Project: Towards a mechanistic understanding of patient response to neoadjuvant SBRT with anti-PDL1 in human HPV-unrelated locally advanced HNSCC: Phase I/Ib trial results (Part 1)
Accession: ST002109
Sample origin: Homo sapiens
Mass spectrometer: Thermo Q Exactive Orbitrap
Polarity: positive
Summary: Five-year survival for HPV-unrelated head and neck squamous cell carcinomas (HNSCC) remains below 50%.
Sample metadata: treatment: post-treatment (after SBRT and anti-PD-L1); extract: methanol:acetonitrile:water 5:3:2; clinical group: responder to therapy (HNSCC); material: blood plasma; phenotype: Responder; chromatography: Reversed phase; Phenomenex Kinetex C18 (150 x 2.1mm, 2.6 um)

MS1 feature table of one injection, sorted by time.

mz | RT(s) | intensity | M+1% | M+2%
84.032 | 137 | 8.6e3 | - | -
156.065 | 137 | 6.8e3 | - | -
450.357 | 138 | 2.8e4 | - | -
104.107 | 138 | 2.2e5 | - | -
108.056 | 138 | 6.6e4 | - | -
232.985 | 138 | 1.6e4 | - | -
163.075 | 138 | 1.2e4 | - | -
89.060 | 138 | 1.0e4 | - | -
207.033 | 138 | 9.0e3 | - | -
235.169 | 138 | 8.4e3 | - | -
140.126 | 138 | 7.6e3 | - | -
140.035 | 138 | 7.1e3 | - | -
170.117 | 138 | 6.6e3 | - | -
115.070 | 138 | 6.7e3 | - | -
86.084 | 138 | 6.3e3 | - | -
637.319 | 139 | 2.5e5 | 38 | 9
795.571 | 139 | 7.9e3 | - | -
167.129 | 139 | 7.2e3 | - | -
167.081 | 139 | 5.7e3 | - | -
660.395 | 139 | 3.7e4 | - | -
653.293 | 139 | 3.3e4 | 38 | -
399.251 | 139 | 1.6e4 | - | -
253.227 | 139 | 1.4e4 | - | -
144.138 | 139 | 8.3e3 | - | -
196.119 | 139 | 7.2e3 | - | -
82.638 | 140 | 1.9e4 | - | -
85.068 | 140 | 1.4e4 | - | -
366.373 | 140 | 1.4e4 | - | -
219.174 | 140 | 1.1e4 | - | -
272.258 | 140 | 1.1e4 | - | -
340.357 | 140 | 1.0e4 | - | -
114.103 | 140 | 8.2e3 | - | -
332.331 | 140 | 3.0e4 | - | -
333.334 | 140 | 1.2e4 | - | -
84.045 | 141 | 2.4e5 | - | -
79.022 | 141 | 2.3e5 | - | -
132.066 | 141 | 1.4e4 | - | -
114.068 | 141 | 1.2e4 | - | -
595.156 | 141 | 1.2e4 | - | -
612.167 | 141 | 1.0e4 | - | -
136.083 | 141 | 7.1e3 | - | -
85.053 | 141 | 7.0e3 | - | -
209.154 | 141 | 6.8e3 | - | -
162.066 | 141 | 6.2e3 | - | -
168.065 | 141 | 9.8e3 | - | -
248.059 | 141 | 9.0e3 | - | -
130.123 | 141 | 8.0e3 | - | -
111.044 | 141 | 7.2e3 | - | -
83.040 | 141 | 2.2e4 | - | -
73.049 | 141 | 1.1e4 | - | -
85.062 | 141 | 8.3e3 | - | -
297.082 | 142 | 1.0e5 | - | -
279.159 | 142 | 5.2e4 | 18 | -
149.023 | 142 | 5.1e4 | - | -
205.086 | 142 | 1.8e4 | - | -
281.051 | 142 | 1.5e4 | - | -
356.070 | 142 | 1.1e4 | - | -
128.045 | 142 | 1.0e4 | - | -
299.061 | 142 | 1.0e4 | - | -
207.033 | 142 | 9.4e3 | - | -
200.201 | 142 | 8.4e3 | - | -
184.957 | 142 | 8.3e3 | - | -
145.097 | 142 | 8.1e3 | - | -
391.108 | 142 | 8.0e3 | - | -
122.084 | 142 | 7.9e3 | - | -
166.061 | 142 | 7.8e3 | - | -
402.358 | 142 | 7.4e3 | - | -
186.131 | 142 | 7.4e3 | - | -
182.081 | 142 | 5.9e3 | - | -
400.342 | 142 | 2.3e5 | 26 | -
118.069 | 142 | 3.0e4 | - | -
136.076 | 142 | 2.3e4 | - | -
170.081 | 142 | 1.4e4 | - | -
186.087 | 142 | 1.2e4 | - | -
190.050 | 142 | 1.1e4 | - | -
172.169 | 142 | 9.9e3 | - | -
137.065 | 142 | 8.7e3 | - | -
142.050 | 142 | 8.5e3 | - | -
124.076 | 142 | 8.4e3 | - | -
228.232 | 142 | 7.3e3 | - | -
104.107 | 143 | 3.1e5 | - | -
744.552 | 143 | 8.4e3 | - | -
189.113 | 143 | 7.1e3 | - | -
169.122 | 143 | 6.3e3 | - | -
136.022 | 143 | 9.1e3 | - | -
147.079 | 143 | 9.2e3 | - | -
196.119 | 143 | 7.1e3 | - | -
216.124 | 143 | 7.0e3 | - | -
180.065 | 143 | 6.3e3 | - | -
83.081 | 144 | 2.6e4 | - | -
132.003 | 144 | 1.0e4 | - | -
315.093 | 144 | 1.0e4 | - | -
158.964 | 144 | 8.1e3 | - | -
174.149 | 144 | 8.1e3 | - | -
144.138 | 144 | 7.9e3 | - | -
706.537 | 144 | 6.6e3 | - | -
539.147 | 144 | 6.6e3 | - | -
665.350 | 145 | 2.0e5 | 33 | 9
448.339 | 145 | 1.5e4 | - | -
185.941 | 145 | 1.2e4 | - | -
429.089 | 145 | 9.0e3 | - | -
158.056 | 145 | 8.6e3 | - | -
83.040 | 145 | 2.2e4 | - | -
224.067 | 145 | 1.5e4 | - | -
110.084 | 145 | 1.1e4 | - | -
209.103 | 145 | 1.1e4 | - | -
256.263 | 145 | 9.4e3 | - | -
155.107 | 145 | 7.8e3 | - | -
660.395 | 145 | 3.0e5 | 37 | 8
681.324 | 145 | 3.4e4 | - | -
688.426 | 145 | 2.5e4 | - | -
326.378 | 146 | 2.9e4 | - | -
284.331 | 146 | 1.6e4 | - | -
488.322 | 146 | 1.4e4 | - | -
82.639 | 146 | 1.3e4 | - | -
546.353 | 146 | 8.5e3 | - | -
307.274 | 147 | 7.3e4 | 22 | -
136.076 | 147 | 1.4e4 | - | -
156.102 | 147 | 9.9e3 | - | -
813.618 | 147 | 9.5e3 | - | -
796.075 | 147 | 6.8e3 | - | -
452.373 | 148 | 3.1e4 | - | -
241.074 | 148 | 1.0e4 | - | -
797.585 | 148 | 8.9e3 | - | -
705.581 | 148 | 8.6e3 | - | -
675.543 | 148 | 8.5e3 | - | -
100.113 | 148 | 7.3e3 | - | -
83.082 | 148 | 1.7e4 | - | -
851.438 | 148 | 1.6e4 | - | -
846.483 | 148 | 1.4e4 | - | -
480.157 | 148 | 1.3e4 | - | -
370.295 | 148 | 1.2e4 | - | -
755.538 | 148 | 7.3e3 | - | -
113.060 | 148 | 6.0e4 | - | -
83.040 | 148 | 2.6e4 | - | -
374.098 | 148 | 1.2e4 | - | -
85.053 | 148 | 1.0e4 | - | -
194.092 | 148 | 1.0e4 | - | -
207.033 | 148 | 8.3e3 | - | -
257.114 | 148 | 7.3e3 | - | -
216.088 | 148 | 6.9e3 | - | -
99.081 | 148 | 5.2e3 | - | -
104.107 | 149 | 3.1e5 | 6 | -
304.175 | 149 | 8.0e3 | - | -
134.045 | 149 | 7.4e3 | - | -
116.053 | 149 | 7.1e3 | - | -
135.003 | 149 | 1.9e4 | - | -
87.045 | 149 | 9.7e3 | - | -
133.086 | 149 | 8.2e3 | - | -
256.263 | 149 | 7.1e3 | - | -
83.486 | 150 | 2.6e4 | - | -
140.058 | 150 | 1.5e4 | - | -
76.059 | 150 | 1.4e4 | - | -
206.058 | 150 | 9.4e3 | - | -
151.087 | 150 | 8.8e3 | - | -
111.067 | 150 | 8.5e3 | - | -
169.086 | 150 | 6.0e3 | - | -
783.068 | 150 | 1.3e4 | - | -
669.621 | 150 | 1.1e4 | - | -
189.113 | 150 | 9.0e3 | - | -
166.061 | 151 | 8.8e3 | - | -
108.081 | 151 | 2.3e4 | - | -
112.896 | 151 | 1.8e4 | - | -
156.042 | 151 | 1.8e4 | - | -
132.987 | 151 | 1.8e4 | - | -
122.925 | 151 | 1.7e4 | - | -
136.112 | 151 | 1.1e4 | - | -
204.124 | 151 | 6.8e3 | - | -
324.326 | 152 | 1.2e5 | 20 | -
69.046 | 152 | 8.3e4 | - | -
654.331 | 152 | 8.0e4 | 43 | -
343.295 | 152 | 3.2e4 | - | -
637.304 | 152 | 3.0e4 | - | -
136.076 | 152 | 1.6e4 | - | -
368.425 | 152 | 1.3e4 | - | -
152.118 | 152 | 1.2e4 | - | -
240.232 | 152 | 1.1e4 | - | -
117.030 | 152 | 9.2e3 | - | -
86.084 | 152 | 7.6e3 | - | -
72.058 | 152 | 7.2e3 | - | -
126.030 | 152 | 6.9e3 | - | -
659.287 | 152 | 2.1e4 | - | -
682.362 | 152 | 1.6e4 | - | -
99.045 | 152 | 1.6e4 | - | -
158.118 | 152 | 7.9e3 | - | -
196.119 | 152 | 7.8e3 | - | -
160.097 | 153 | 1.0e4 | - | -
130.098 | 153 | 8.0e3 | - | -
121.064 | 153 | 1.2e5 | - | -
118.050 | 153 | 1.2e5 | - | -
143.034 | 153 | 5.6e4 | - | -
129.055 | 153 | 2.8e4 | - | -
279.232 | 153 | 2.1e4 | - | -
160.080 | 153 | 1.2e4 | - | -
269.211 | 153 | 1.2e4 | - | -
198.107 | 153 | 1.1e4 | - | -
142.050 | 153 | 1.1e4 | - | -
153.066 | 153 | 1.1e4 | - | -
186.131 | 153 | 8.6e3 | - | -
67.030 | 153 | 6.4e3 | - | -
